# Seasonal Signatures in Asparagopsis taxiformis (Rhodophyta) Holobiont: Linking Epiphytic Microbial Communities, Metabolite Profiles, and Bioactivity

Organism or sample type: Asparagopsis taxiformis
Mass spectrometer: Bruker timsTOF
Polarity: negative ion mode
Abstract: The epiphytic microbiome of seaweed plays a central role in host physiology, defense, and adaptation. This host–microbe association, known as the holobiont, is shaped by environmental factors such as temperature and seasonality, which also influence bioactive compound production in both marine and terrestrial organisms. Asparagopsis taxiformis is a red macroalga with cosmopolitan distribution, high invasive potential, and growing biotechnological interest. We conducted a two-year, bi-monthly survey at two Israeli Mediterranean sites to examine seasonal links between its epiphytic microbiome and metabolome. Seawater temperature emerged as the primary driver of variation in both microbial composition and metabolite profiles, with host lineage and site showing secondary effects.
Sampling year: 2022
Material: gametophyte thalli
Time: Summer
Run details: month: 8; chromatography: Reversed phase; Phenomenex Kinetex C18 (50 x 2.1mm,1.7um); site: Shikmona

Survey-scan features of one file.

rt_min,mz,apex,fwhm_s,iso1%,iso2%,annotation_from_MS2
0.45,253.093,2.0e6,14,10,2,
0.45,141.017,5.4e5,11,5,-,
0.45,313.115,1.4e5,13,14,-,C11H21O10-
0.45,223.020,1.0e5,9,-,-,
0.45,198.976,6.1e4,7,-,-,
0.45,130.889,4.0e4,7,-,-,
0.45,128.892,3.8e4,9,-,-,
0.45,150.887,3.6e4,7,-,-,
0.45,176.837,1.6e4,9,-,-,
0.45,132.886,1.6e4,7,-,-,
0.45,161.046,1.3e4,15,-,-,
0.45,128.035,1.3e4,11,-,-,
0.45,286.732,1.1e4,7,-,-,
0.45,168.034,1.1e4,11,-,-,
0.45,284.733,1.1e4,5,-,-,
0.45,218.789,1.1e4,11,-,-,
0.45,179.056,1.0e4,15,-,-,
0.45,160.843,1.0e4,9,-,-,
0.45,119.035,9.2e3,15,-,-,
0.45,162.840,7.4e3,11,-,-,
0.45,101.024,5.0e3,15,-,-,
0.45,206.790,4.3e3,15,-,-,
0.48,126.905,2.5e6,7,-,-,
0.48,289.070,7.7e5,9,10,33,
0.48,333.019,5.6e5,9,10,98,
0.48,392.976,3.7e5,7,10,25,
0.48,347.029,3.4e5,7,10,66,
0.48,138.875,3.2e5,9,-,-,
0.48,124.991,3.1e5,9,2,5,C2H5O4S-
0.48,390.978,2.9e5,7,10,-,
0.48,182.825,2.3e5,11,-,-,
0.48,136.878,2.3e5,9,-,-,
0.48,116.973,1.9e5,9,-,-,
0.48,436.925,1.4e5,7,10,49,
0.48,180.827,1.2e5,11,-,-,
0.48,184.823,1.2e5,11,-,-,
0.48,381.006,1.1e5,7,10,-,
0.48,140.873,7.7e4,9,-,-,
0.48,152.937,6.8e4,9,-,-,
0.48,647.076,6.6e4,7,22,25,
0.48,434.927,6.6e4,9,-,-,
0.48,118.970,6.2e4,9,-,-,
0.48,196.834,5.9e4,7,-,-,
0.48,371.072,5.6e4,9,-,-,
0.48,160.922,5.5e4,9,-,-,
0.48,162.920,5.4e4,9,-,-,
0.48,154.934,4.7e4,11,-,-,
0.48,645.078,4.7e4,7,23,-,
0.48,601.129,4.6e4,5,-,-,
0.48,450.933,4.1e4,11,-,-,
0.48,152.039,3.8e4,9,-,-,
0.48,194.836,3.6e4,7,-,-,
0.48,240.784,3.5e4,7,-,-,
0.48,152.884,3.5e4,7,-,-,
0.48,351.023,3.4e4,7,-,-,
0.48,174.931,3.2e4,7,-,-,
0.48,603.126,3.1e4,5,-,-,
0.48,404.986,3.1e4,9,-,-,
0.48,243.099,3.0e4,11,13,-,
0.48,198.831,2.9e4,7,-,-,
0.48,691.026,2.8e4,7,-,-,
0.48,448.935,2.7e4,5,-,-,
0.48,124.007,2.6e4,9,-,-,
0.48,220.879,2.4e4,5,-,-,
0.48,242.781,2.3e4,7,-,-,
0.48,373.069,1.9e4,7,-,-,
0.48,218.881,1.9e4,5,-,-,
0.48,494.881,1.8e4,5,-,-,
0.48,258.984,1.8e4,11,-,-,
0.48,110.976,1.6e4,7,-,-,
0.48,693.023,1.5e4,5,-,-,
0.48,238.786,1.5e4,7,-,-,
0.48,689.028,1.5e4,7,-,-,
0.48,496.878,1.4e4,7,-,-,
0.48,156.931,1.4e4,9,-,-,
0.48,228.897,1.3e4,11,-,-,
0.48,278.837,1.3e4,5,-,-,
0.48,226.900,1.2e4,9,-,-,
0.48,338.899,1.2e4,9,-,-,
0.48,106.981,1.1e4,11,-,-,
0.48,277.006,9.2e3,12,-,-,
0.48,103.004,8.8e3,7,-,-,
0.48,199.993,8.1e3,11,-,-,
0.48,201.991,7.9e3,11,-,-,
0.48,484.913,7.9e3,7,-,-,
0.48,138.023,7.4e3,9,-,-,
0.48,707.011,7.0e3,7,-,-,
0.48,426.956,6.3e3,7,-,-,
0.48,452.999,6.0e3,9,-,-,
0.48,209.998,5.9e3,7,-,-,
0.48,530.862,5.3e3,7,-,-,
0.48,421.035,4.8e3,9,-,-,
0.48,659.068,4.7e3,7,-,-,
0.48,149.072,4.2e3,11,-,-,
0.48,272.902,4.0e3,7,-,-,
0.48,554.906,3.4e3,7,-,-,
0.48,559.041,3.0e3,9,-,-,
0.51,172.843,1.9e5,7,-,-,
0.51,218.831,1.0e5,6,-,-,
0.51,174.841,1.0e5,7,-,-,
